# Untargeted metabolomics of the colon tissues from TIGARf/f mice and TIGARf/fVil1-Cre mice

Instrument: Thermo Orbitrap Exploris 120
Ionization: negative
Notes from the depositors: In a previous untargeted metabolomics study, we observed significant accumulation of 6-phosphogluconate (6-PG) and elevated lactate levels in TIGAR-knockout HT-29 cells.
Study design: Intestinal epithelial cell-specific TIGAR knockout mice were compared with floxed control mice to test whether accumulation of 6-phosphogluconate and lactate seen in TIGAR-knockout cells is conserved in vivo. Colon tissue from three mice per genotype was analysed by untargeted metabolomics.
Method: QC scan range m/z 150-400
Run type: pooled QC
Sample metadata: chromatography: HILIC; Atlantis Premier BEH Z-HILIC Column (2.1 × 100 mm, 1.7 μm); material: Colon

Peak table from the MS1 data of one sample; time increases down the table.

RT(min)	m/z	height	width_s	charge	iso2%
0.87	156.991	3.4e3	5	-	-
0.88	155.874	1.6e4	2	-	-
0.88	157.872	1.3e4	2	-	-
0.88	376.876	6.7e3	42	-	-
0.88	166.066	4.9e3	13	-	-
0.88	155.083	3.5e3	3	-	-
0.89	204.970	4.5e3	6	-	-
0.89	218.976	3.6e3	11	-	-
0.89	327.233	3.4e3	9	-	-
0.89	293.137	9.4e3	4	-	-
0.89	277.943	4.5e3	3	-	-
0.90	311.223	1.8e4	5	-	-
0.90	159.103	1.7e4	6	-	-
0.90	316.921	1.2e4	52	-	-
0.90	265.008	4.7e3	5	-	-
0.90	153.992	4.3e3	9	-	-
0.90	199.988	4.1e3	5	-	-
0.91	289.902	2.1e4	59	-	-
0.91	217.017	1.3e4	2	-	-
0.91	395.949	5.9e3	70	-	-
0.91	334.847	5.3e3	67	-	-
0.91	165.067	4.4e3	13	-	-
0.91	169.982	3.8e3	4	-	-
0.92	286.928	8.3e3	67	-	-
0.92	248.140	6.6e3	106	-	-
0.92	340.935	4.5e3	10	-	-
0.92	306.062	3.3e3	4	-	-
0.93	301.202	9.6e3	6	-	-
0.93	199.098	9.5e3	4	-	-
0.93	214.033	9.3e3	3	-	-
0.93	215.165	5.0e3	15	-	-
0.93	295.838	4.2e3	5	-	-
0.93	175.963	3.6e3	5	-	-
0.94	162.940	8.0e3	80	-	-
0.94	256.903	4.5e3	6	-	-
0.94	242.148	4.3e3	3	-	-
0.94	201.113	4.3e3	18	-	-
0.95	398.923	8.0e3	73	-	-
0.95	255.215	6.6e3	5	-	-
0.95	262.883	6.6e3	46	-	-
0.95	252.899	4.7e3	35	-	-
0.95	154.087	4.5e3	14	-	-
0.95	155.108	4.0e3	11	-	-
0.95	194.989	4.0e3	12	-	-
0.95	238.948	3.8e3	5	-	-
0.95	230.916	3.6e3	9	-	-
0.96	227.067	1.4e4	2	-	-
0.96	397.225	4.3e3	6	-	-
0.96	314.874	4.0e3	6	-	-
0.96	283.227	3.9e3	5	-	-
0.97	234.038	1.1e4	2	-	-
0.97	381.230	5.5e3	54	-	-
0.97	252.991	5.1e3	69	-	-
0.97	192.955	5.0e3	21	-	-
0.97	191.108	4.7e3	19	-	-
0.97	169.005	4.3e3	10	-	-
0.97	371.243	4.2e3	6	-	-
0.97	167.071	4.1e3	6	-	-
0.98	150.064	1.2e4	2	-	-
0.98	259.046	9.1e3	2	-	-
0.98	374.920	4.8e3	14	-	-
0.98	217.066	4.1e3	12	-	-
0.98	172.106	3.9e3	4	-	-
0.98	379.248	3.7e3	5	-	-
0.98	218.168	3.4e3	10	-	-
0.98	331.959	1.7e4	57	-	-
0.98	182.988	4.5e3	27	-	-
0.98	208.984	4.1e3	26	-	-
0.98	304.940	4.0e3	5	-	-
0.98	215.129	3.9e3	6	-	-
0.98	153.056	3.8e3	6	-	-
0.98	158.035	3.4e3	6	-	-
0.99	227.108	4.2e3	11	-	-
0.99	225.186	3.6e3	13	-	-
0.99	242.920	3.4e3	8	-	-
1.00	285.207	4.2e3	6	-	-
1.01	340.201	2.2e4	77	-	-
1.01	172.098	4.4e3	7	-	-
1.01	264.159	3.7e3	5	-	-
1.01	325.275	3.4e3	2	-	-
1.01	222.937	3.3e3	4	-	-
1.01	298.156	3.3e3	5	-	-
1.02	152.968	2.7e4	2	-	-
1.02	152.986	2.3e4	3	-	-
1.02	169.999	1.7e4	2	-	-
1.02	170.996	1.6e4	3	-	-
1.02	196.935	8.4e3	57	-	-
1.02	197.082	3.9e3	13	-	-
1.02	320.221	3.5e3	4	-	-
1.03	281.140	1.2e4	4	-	-
1.03	308.866	7.1e3	57	-	-
1.03	212.021	7.0e3	2	-	-
1.03	359.189	5.5e3	3	-	-
1.03	155.083	4.0e3	7	-	-
1.03	153.031	3.8e3	6	-	-
1.04	288.899	4.5e3	13	-	-
1.04	168.148	4.2e3	29	-	-
1.04	306.062	4.1e3	5	-	-
1.04	250.153	3.6e3	4	-	-
1.04	236.978	3.5e3	14	-	-
